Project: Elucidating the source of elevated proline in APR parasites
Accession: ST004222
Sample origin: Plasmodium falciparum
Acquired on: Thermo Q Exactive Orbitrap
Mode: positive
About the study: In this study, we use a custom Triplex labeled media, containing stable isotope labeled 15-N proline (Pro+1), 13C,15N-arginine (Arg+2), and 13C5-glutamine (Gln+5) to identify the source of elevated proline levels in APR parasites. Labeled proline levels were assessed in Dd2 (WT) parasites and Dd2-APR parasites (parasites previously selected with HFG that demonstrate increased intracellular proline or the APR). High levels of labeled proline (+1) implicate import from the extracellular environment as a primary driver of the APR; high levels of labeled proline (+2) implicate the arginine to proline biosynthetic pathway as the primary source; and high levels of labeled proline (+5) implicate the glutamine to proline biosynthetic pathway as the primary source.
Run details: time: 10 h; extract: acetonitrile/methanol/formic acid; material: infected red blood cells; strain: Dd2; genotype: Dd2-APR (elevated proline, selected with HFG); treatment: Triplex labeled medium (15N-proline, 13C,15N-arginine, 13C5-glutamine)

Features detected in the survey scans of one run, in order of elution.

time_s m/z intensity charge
194 347.124 1.1e6 -
194 143.959 2.6e5 -
194 673.699 1.7e5 -
194 77.038 2.4e5 -
196 646.189 3.0e5 -
197 653.145 3.8e5 -
197 77.038 2.5e5 -
198 399.251 2.9e5 1
198 647.195 2.8e5 1
198 637.307 2.5e5 -
199 114.092 4.7e5 -
200 144.066 2.1e5 -
202 676.160 2.0e5 -
202 77.038 2.3e5 -
204 208.064 1.7e5 -
204 647.698 1.7e5 -
205 77.038 2.4e5 -
205 462.350 3.8e5 -
205 713.146 1.8e5 -
207 77.038 2.3e5 -
208 731.181 9.5e5 -
208 730.149 1.6e5 -
208 714.155 4.2e5 -
208 676.183 1.7e5 -
208 732.184 4.1e5 -
208 733.179 3.8e5 -
208 694.172 3.0e5 1
208 729.141 2.4e5 -
209 462.350 2.3e5 -
210 669.150 1.8e5 -
210 77.038 2.4e5 -
213 630.156 1.8e5 -
213 77.038 2.6e5 -
214 462.350 2.6e5 -
214 124.040 9.2e5 -
215 314.088 3.4e5 -
215 313.092 1.9e5 -
215 226.181 4.9e5 -
216 124.040 9.6e5 1
216 125.091 5.4e5 -
217 77.038 2.5e5 -
220 701.178 3.3e5 -
220 702.174 2.9e5 1
220 185.129 2.5e5 -
221 662.204 5.5e5 -
221 700.175 7.7e5 -
221 718.205 7.5e5 -
221 170.081 4.2e5 1
221 699.167 3.6e5 -
221 716.169 3.3e5 -
221 89.060 1.6e5 -
222 663.207 2.4e5 -
222 680.193 7.2e5 -
222 719.200 6.8e5 1
222 715.162 4.5e5 -
222 73.798 3.5e5 -
222 144.938 2.9e5 -
223 681.196 2.7e5 1
224 651.146 1.0e6 -
224 653.143 2.8e5 -
225 670.126 3.1e5 1
225 635.155 1.9e5 -
225 672.161 1.7e5 -
225 140.996 3.3e5 -
226 671.158 3.9e5 -
227 228.196 5.7e5 -
227 634.152 4.6e5 -
227 664.164 4.5e5 1
227 246.955 2.1e5 -
227 700.139 1.6e5 -
227 111.020 1.0e6 -
228 151.097 4.1e5 1
228 77.038 2.9e5 -
228 462.350 2.5e5 -
228 637.307 2.0e5 -
229 223.939 2.0e5 -
231 651.147 8.2e5 1
231 194.068 6.9e5 -
231 150.068 2.6e5 -
232 462.350 3.3e5 1
233 139.050 9.7e5 -
233 77.038 2.9e5 -
233 244.958 3.3e5 -
234 651.147 8.0e5 -
234 653.142 2.5e5 -
235 112.018 9.2e5 -
235 203.931 6.9e5 -
235 174.957 5.4e5 -
235 99.512 5.2e5 -
235 205.928 4.9e5 -
235 144.938 3.6e5 -
235 108.518 3.6e5 -
235 90.507 2.7e5 -
235 120.026 2.4e5 -
235 100.510 2.2e5 -
235 176.953 2.2e5 -
235 161.970 2.1e5 -
235 131.534 1.7e5 -
235 111.522 1.7e5 -
235 133.930 1.7e5 -
235 221.942 2.9e5 -
236 77.038 3.3e5 1
237 162.904 1.9e5 -
238 684.144 2.0e5 -
241 111.020 6.2e5 -
241 703.187 5.2e5 1
241 686.162 2.4e5 -
241 666.178 1.9e5 -
241 214.009 1.5e5 -
242 285.047 3.0e5 -
242 705.184 2.0e5 -
242 214.180 6.9e5 -
243 685.150 1.8e5 -
243 89.507 2.6e5 -
243 336.054 5.1e5 -
243 448.051 4.5e5 -
244 214.056 1.7e5 -
244 340.048 7.7e5 -
245 648.167 3.3e5 -
245 713.068 1.7e5 -
246 214.055 1.8e5 -
246 89.507 2.7e5 -
246 393.051 2.5e5 -
248 651.146 6.4e5 -
248 89.507 2.7e5 -
248 110.522 2.7e5 -
249 146.981 6.6e5 -
249 338.051 1.0e6 -
249 89.507 2.9e5 -
249 391.054 2.7e5 -
249 214.100 1.8e5 -
249 298.097 8.8e5 -
249 195.123 4.8e5 -
249 179.041 3.9e5 -
249 442.060 2.5e5 -
250 499.058 3.4e5 -
250 446.054 6.9e5 -
250 177.044 4.3e5 -
250 89.507 3.1e5 -
250 342.045 3.3e5 -
251 444.057 6.7e5 -
251 287.044 2.0e5 -
251 550.629 3.1e5 -
251 314.092 5.0e5 -
251 136.062 1.8e5 -
252 214.121 1.6e5 -
252 214.100 2.3e5 -
252 655.317 1.7e5 1
253 111.020 5.5e5 -
253 89.507 3.6e5 -
253 214.079 2.4e5 -
253 142.004 2.7e5 -
253 214.056 2.5e5 -
254 214.009 2.7e5 -
254 214.081 1.6e5 -
254 214.122 2.3e5 -
255 214.059 1.8e5 -
256 89.507 3.5e5 -
256 110.522 2.1e5 -
257 214.123 2.8e5 -
258 283.050 1.9e5 -
259 214.100 2.4e5 -
259 214.081 1.9e5 -
259 214.008 2.9e5 -
260 215.089 1.9e5 -
260 214.057 2.7e5 -
262 520.510 2.3e5 -
263 121.040 3.6e5 -
264 89.507 3.3e5 -
264 214.124 2.8e5 -
264 110.522 2.4e5 -
264 77.038 8.4e5 -
265 652.154 4.7e5 -
265 651.146 4.2e5 -
266 614.182 4.6e5 -
266 214.079 2.9e5 -
266 170.027 2.6e5 -
266 110.522 2.0e5 -
266 618.184 5.9e5 -
266 214.101 2.6e5 -
267 671.178 2.6e5 1
267 669.181 7.1e5 -
267 654.154 1.6e5 -
267 615.186 2.0e5 -
267 214.007 3.0e5 -
268 154.990 8.2e5 -
268 195.088 2.6e5 -
268 214.121 1.9e5 -
268 214.055 2.7e5 -
268 185.965 2.5e5 -
269 599.504 3.8e5 1
269 144.938 2.7e5 -
269 326.378 1.6e5 -
270 601.520 7.7e5 1
270 89.507 3.2e5 -
270 110.522 2.6e5 -
270 99.014 1.6e5 -
270 214.170 2.8e5 -
270 220.082 2.4e5 -
270 214.081 2.1e5 -
